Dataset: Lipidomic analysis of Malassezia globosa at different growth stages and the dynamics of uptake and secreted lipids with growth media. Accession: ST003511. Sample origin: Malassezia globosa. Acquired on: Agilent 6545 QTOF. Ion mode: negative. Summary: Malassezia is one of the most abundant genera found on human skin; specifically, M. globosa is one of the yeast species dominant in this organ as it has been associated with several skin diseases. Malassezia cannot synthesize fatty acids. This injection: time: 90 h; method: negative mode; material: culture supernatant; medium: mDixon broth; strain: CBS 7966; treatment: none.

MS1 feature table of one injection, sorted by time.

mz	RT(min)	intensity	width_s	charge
725.485	15.44	1.1e3	4	-
207.010	15.44	1.5e3	4	-
415.322	15.45	1.4e3	4	-
245.029	15.46	1.1e3	4	-
112.007	15.47	1.5e3	2	-
105.017	15.47	1.4e3	3	-
235.021	15.48	1.0e3	3	-
189.022	15.49	1.0e3	3	-
128.999	15.53	1.3e3	18	-
160.009	15.55	1.2e3	15	-
231.012	15.55	1.1e3	21	-
218.013	15.55	1.0e3	3	-
501.327	15.56	9.6e2	4	-
170.833	15.57	1.4e3	11	-
234.027	15.59	1.5e3	2	-
105.017	15.59	1.4e3	6	-
335.013	15.61	1.1e3	9	-
337.206	15.62	1.2e3	2	-
955.971	15.63	1.7e3	32	-
125.900	15.63	1.1e3	6	-
313.079	15.65	9.6e2	4	-
191.016	15.65	2.1e3	6	-
1242.282	15.65	1.1e3	5	1
118.996	15.66	1.1e3	4	-
276.017	15.66	9.6e2	3	-
220.027	15.66	1.2e3	4	-
192.015	15.67	1.1e3	14	-
239.060	15.68	1.7e3	8	-
223.028	15.68	1.2e3	7	-
165.041	15.68	9.4e2	9	-
1241.281	15.68	9.5e2	7	-
221.024	15.70	1.0e3	30	-
145.049	15.70	1.0e3	6	-
136.862	15.71	1.0e3	6	-
459.315	15.73	1.2e3	19	-
102.005	15.74	1.1e3	10	-
1152.267	15.74	9.5e2	5	-
129.003	15.75	1.1e3	5	-
1153.266	15.76	2.0e3	5	1
160.009	15.76	1.2e3	10	-
218.053	15.76	9.6e2	4	-
235.023	15.78	1.2e3	13	-
230.014	15.78	9.9e2	9	-
148.008	15.79	1.4e3	3	-
443.319	15.81	1.1e3	9	-
503.322	15.82	1.0e3	6	-
219.029	15.82	1.6e3	16	-
245.028	15.84	1.1e3	6	-
429.304	15.84	1.1e3	21	-
202.002	15.86	9.7e2	5	-
116.025	15.86	9.6e2	7	-
657.395	15.88	2.0e3	6	1
217.035	15.89	1.1e3	3	-
1107.277	15.90	1.1e3	5	1
532.323	15.91	1.4e3	6	-
473.312	15.92	1.4e3	9	-
335.012	15.92	1.1e3	5	-
220.028	15.93	9.5e2	18	-
159.021	15.95	1.2e3	11	-
218.032	15.96	1.6e3	5	-
175.874	15.96	1.3e3	2	-
265.148	15.96	1.1e3	2	-
185.010	15.96	9.8e2	2	-
115.002	15.97	9.9e2	4	-
128.999	15.99	1.8e3	6	-
158.036	15.99	9.6e2	5	-
177.002	16.00	1.6e3	7	-
255.233	16.01	1.0e3	3	-
429.285	16.05	1.0e3	4	-
248.972	16.07	1.7e3	17	-
148.008	16.07	1.2e3	5	-
609.561	16.09	1.0e3	5	-
207.010	16.10	2.0e3	2	-
231.012	16.12	1.1e3	12	-
239.060	16.12	1.1e3	2	-
176.020	16.12	1.1e3	3	-
247.025	16.13	1.3e3	12	-
186.956	16.14	1.0e3	9	-
217.035	16.14	1.1e3	4	-
245.029	16.14	1.1e3	5	-
192.014	16.14	1.1e3	2	-
159.022	16.15	1.1e3	10	-
219.029	16.15	1.2e3	2	-
139.007	16.16	2.1e3	2	-
218.014	16.16	9.6e2	2	-
119.025	16.17	9.6e2	4	-
613.523	16.18	1.0e3	6	-
462.314	16.18	9.8e2	8	-
132.013	16.24	1.7e3	13	-
246.065	16.24	1.1e3	12	-
445.317	16.25	1.0e3	2	-
109.040	16.26	1.1e3	2	-
231.012	16.26	1.5e3	4	-
529.323	16.28	1.2e3	23	-
172.830	16.28	1.2e3	17	-
218.052	16.29	1.1e3	7	-
191.016	16.30	1.9e3	4	-
128.001	16.30	1.6e3	4	-
129.003	16.31	1.4e3	3	-
429.285	16.31	1.0e3	6	-
